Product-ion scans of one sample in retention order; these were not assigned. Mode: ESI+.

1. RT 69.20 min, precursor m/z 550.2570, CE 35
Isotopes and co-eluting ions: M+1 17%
```text
179.0473(99)
277.1229(42)
278.3173(29)
308.1740(42)
403.2499(38)
404.4444(168)
405.3099(999)
423.1595(395)
476.3890(32)
477.3577(144)
533.2878(26)
534.3539(62)
```

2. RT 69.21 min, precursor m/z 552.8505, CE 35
```text
178.9659(79)
277.1283(40)
308.2011(39)
405.2729(999)
406.3454(74)
423.1622(460)
424.1907(29)
477.2760(153)
534.2314(55)
536.4440(23)
```

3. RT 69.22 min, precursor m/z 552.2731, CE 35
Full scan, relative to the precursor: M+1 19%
```text
179.0127(76)
277.1719(43)
308.1800(34)
405.2076(999)
423.3094(323)
477.3741(134)
534.3283(29)
```

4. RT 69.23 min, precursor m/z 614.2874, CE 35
```text
441.4649(152)
467.3895(307)
477.2400(144)
499.1741(153)
512.4149(147)
533.4674(148)
539.3886(159)
564.3618(153)
567.4656(156)
577.4648(156)
581.5062(542)
582.5262(159)
595.4326(935)
596.4664(999)
```

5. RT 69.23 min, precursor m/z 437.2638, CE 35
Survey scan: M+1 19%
```text
267.1423(192)
283.2648(29)
363.1010(33)
363.8534(61)
401.4228(72)
418.4861(185)
419.3316(999)
420.4242(31)
428.2551(51)
```

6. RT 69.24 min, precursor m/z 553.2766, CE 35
```text
162.0011(23)
179.0647(89)
277.2314(25)
308.2090(47)
320.1819(27)
405.2789(999)
406.3372(460)
423.1763(503)
424.2689(191)
477.3101(105)
478.3377(66)
534.4144(29)
535.3905(35)
536.4675(31)
```

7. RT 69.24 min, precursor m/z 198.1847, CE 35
```text
68.9346(313)
81.0480(469)
82.8804(849)
93.0221(464)
95.0266(454)
96.9421(999)
99.9692(414)
107.0669(507)
110.9557(436)
114.1446(341)
121.0209(485)
125.0726(211)
128.1241(253)
180.0540(491)
```

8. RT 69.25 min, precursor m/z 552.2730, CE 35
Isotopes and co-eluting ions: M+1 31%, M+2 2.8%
```text
179.0532(86)
277.1698(28)
308.1938(38)
405.2736(999)
423.1588(360)
477.2444(134)
534.3089(21)
```

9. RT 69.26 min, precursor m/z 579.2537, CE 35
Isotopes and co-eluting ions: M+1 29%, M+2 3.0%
```text
281.0724(102)
300.2112(174)
368.1044(139)
385.2161(287)
404.3149(146)
410.2482(130)
411.2983(131)
427.2719(135)
433.2759(636)
450.2773(183)
534.3224(190)
544.2930(93)
561.4954(330)
562.2949(999)
```

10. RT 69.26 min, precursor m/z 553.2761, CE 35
```text
179.0399(91)
277.1531(31)
308.1056(53)
320.1219(20)
405.3085(999)
406.3260(348)
423.1817(529)
424.2865(143)
477.3404(125)
478.4127(57)
```

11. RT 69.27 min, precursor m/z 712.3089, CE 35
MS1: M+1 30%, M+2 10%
```text
238.1438(174)
256.1192(98)
274.0650(341)
403.2568(836)
421.2424(267)
531.0534(57)
628.3432(532)
657.6735(56)
658.4188(232)
675.8192(87)
676.4561(127)
693.7238(332)
694.3366(999)
695.0146(51)
```

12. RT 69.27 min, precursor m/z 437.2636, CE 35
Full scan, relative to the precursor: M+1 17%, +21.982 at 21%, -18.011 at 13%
```text
267.0677(72)
283.1238(28)
363.7842(27)
401.3255(59)
419.2389(999)
420.2507(20)
428.3253(45)
```

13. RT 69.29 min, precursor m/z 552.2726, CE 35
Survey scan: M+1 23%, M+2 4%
```text
162.0385(21)
178.9988(124)
277.1541(33)
308.1763(49)
405.3126(999)
406.3113(547)
423.1777(523)
424.1580(210)
477.3523(120)
478.3413(85)
535.4402(22)
```

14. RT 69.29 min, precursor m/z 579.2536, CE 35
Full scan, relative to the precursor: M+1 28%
```text
300.0904(151)
368.1614(128)
385.1933(221)
392.2610(102)
404.3139(98)
410.1970(128)
411.2272(133)
427.1509(150)
433.2711(657)
450.2796(193)
519.2324(141)
534.3702(132)
561.2978(385)
562.3693(999)
```

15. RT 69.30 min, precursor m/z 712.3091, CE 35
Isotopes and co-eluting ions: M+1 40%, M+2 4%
```text
226.1421(21)
238.0361(100)
256.1146(69)
274.1122(265)
403.2642(713)
421.0984(252)
531.3008(28)
628.2424(415)
658.3360(154)
666.4130(21)
676.1873(123)
694.1941(999)
```

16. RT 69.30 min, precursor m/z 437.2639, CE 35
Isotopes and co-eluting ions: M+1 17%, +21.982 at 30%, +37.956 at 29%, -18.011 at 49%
```text
267.0662(46)
283.2394(20)
363.7926(29)
401.3708(52)
419.2132(999)
```

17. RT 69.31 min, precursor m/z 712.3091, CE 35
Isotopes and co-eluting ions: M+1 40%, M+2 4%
```text
238.1803(69)
274.0669(226)
403.2886(486)
404.3076(121)
421.1255(161)
422.2649(45)
628.3233(210)
629.2550(125)
658.3093(102)
659.4492(46)
676.2767(107)
677.4916(50)
694.2745(999)
695.3389(447)
```

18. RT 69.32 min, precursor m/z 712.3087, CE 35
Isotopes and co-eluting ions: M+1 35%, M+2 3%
```text
238.0645(90)
256.0910(45)
274.1266(281)
403.3716(664)
420.6555(32)
421.3417(169)
628.3488(349)
658.3204(125)
675.8169(45)
676.4434(134)
694.2380(999)
```

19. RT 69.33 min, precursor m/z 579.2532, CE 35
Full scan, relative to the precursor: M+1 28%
```text
300.0845(248)
368.1209(121)
385.2510(254)
404.3352(106)
410.2433(145)
411.2547(121)
427.1696(103)
433.3845(923)
450.3328(204)
503.2878(130)
519.3950(171)
534.3443(175)
561.5333(393)
562.3605(999)
```

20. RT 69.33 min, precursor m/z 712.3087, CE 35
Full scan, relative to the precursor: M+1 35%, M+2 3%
```text
238.1449(77)
256.1072(63)
274.0632(223)
403.2926(548)
404.3411(110)
421.2139(167)
422.2534(34)
628.2969(238)
629.3729(85)
658.3195(133)
676.1428(116)
677.3732(45)
694.2824(999)
695.3919(378)
```

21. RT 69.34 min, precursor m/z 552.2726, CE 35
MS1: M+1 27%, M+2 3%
```text
178.9423(58)
180.0324(31)
181.1101(45)
308.1785(30)
310.1843(30)
405.3005(209)
406.3130(498)
407.3972(999)
423.2540(92)
424.2723(249)
425.2788(357)
478.4590(62)
479.4379(162)
536.4797(54)
```

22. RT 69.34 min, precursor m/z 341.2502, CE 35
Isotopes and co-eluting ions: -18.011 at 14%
```text
108.9731(27)
120.9963(28)
135.1218(31)
160.9862(23)
202.1248(26)
229.2238(21)
245.1561(21)
272.1948(42)
299.1889(160)
300.2311(52)
305.3313(36)
323.2534(999)
324.2549(28)
```

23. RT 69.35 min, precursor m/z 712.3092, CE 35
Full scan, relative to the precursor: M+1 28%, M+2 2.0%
```text
238.1664(78)
256.1038(68)
274.1426(246)
403.2787(544)
404.3502(73)
421.1167(222)
628.3427(261)
629.4197(41)
658.3013(117)
659.3813(36)
676.2484(137)
677.1999(34)
694.2233(999)
695.3671(316)
```

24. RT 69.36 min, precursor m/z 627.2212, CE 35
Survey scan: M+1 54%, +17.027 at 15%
```text
339.3127(160)
365.1831(356)
367.3425(182)
443.3107(324)
471.3024(280)
477.3122(261)
478.3362(370)
479.3422(999)
480.4160(205)
496.7942(181)
506.3243(204)
591.4798(212)
608.5251(596)
609.4941(346)
```

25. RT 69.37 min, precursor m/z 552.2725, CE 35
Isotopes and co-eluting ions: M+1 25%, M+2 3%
```text
179.0246(65)
181.0096(66)
279.1503(32)
310.2524(37)
405.2820(164)
406.3288(396)
407.3072(999)
423.0920(69)
424.2907(260)
425.2959(344)
478.4550(51)
479.3617(151)
536.4501(48)
```

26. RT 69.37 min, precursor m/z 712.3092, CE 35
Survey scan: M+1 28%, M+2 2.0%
```text
274.0533(190)
275.1234(104)
308.1776(371)
403.3393(243)
404.3201(341)
405.2896(86)
421.1936(107)
422.2034(135)
585.2452(112)
629.2932(223)
659.3720(85)
677.2920(88)
695.2264(999)
696.4224(438)
```

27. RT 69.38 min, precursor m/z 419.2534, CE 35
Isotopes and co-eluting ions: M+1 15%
```text
144.0425(68)
196.1809(43)
239.1528(174)
247.2470(33)
258.2142(35)
259.2016(57)
277.1346(28)
373.3315(53)
374.3888(72)
383.2563(213)
384.2708(146)
391.3934(45)
401.2818(999)
402.2866(497)
```

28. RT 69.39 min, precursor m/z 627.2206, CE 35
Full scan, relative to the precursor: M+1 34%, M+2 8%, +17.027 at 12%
```text
392.8713(124)
461.1007(96)
471.5070(119)
477.3200(162)
478.2824(245)
479.3314(999)
488.8655(109)
497.4404(180)
506.2018(270)
553.1331(203)
581.2623(91)
608.5291(349)
609.3914(459)
610.3489(98)
```

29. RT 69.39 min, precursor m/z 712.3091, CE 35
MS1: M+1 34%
```text
238.0320(75)
274.0373(214)
275.0808(82)
308.2307(321)
403.2844(189)
404.3115(377)
421.3506(86)
422.1662(94)
629.2006(272)
630.3973(80)
659.4684(83)
677.3278(116)
695.2680(999)
696.3234(481)
```

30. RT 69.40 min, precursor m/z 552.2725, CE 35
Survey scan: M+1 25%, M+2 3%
```text
179.0302(53)
180.0365(26)
181.1000(60)
309.3391(27)
310.2072(24)
405.3554(199)
406.3569(523)
407.3538(999)
423.2240(77)
424.2430(269)
425.1930(398)
478.4039(65)
479.4069(123)
536.3968(61)
```

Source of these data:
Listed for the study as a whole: Petroselinum crispum, blank sample
Acquired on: LTQ-FT (Thermo Fisher Scientific)
This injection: treatment: cultivation shelf grown; tissue: root; organism: Petroselinum crispum; cultivar: Paramount
Title: LC-MS analysis of parsley
Accession: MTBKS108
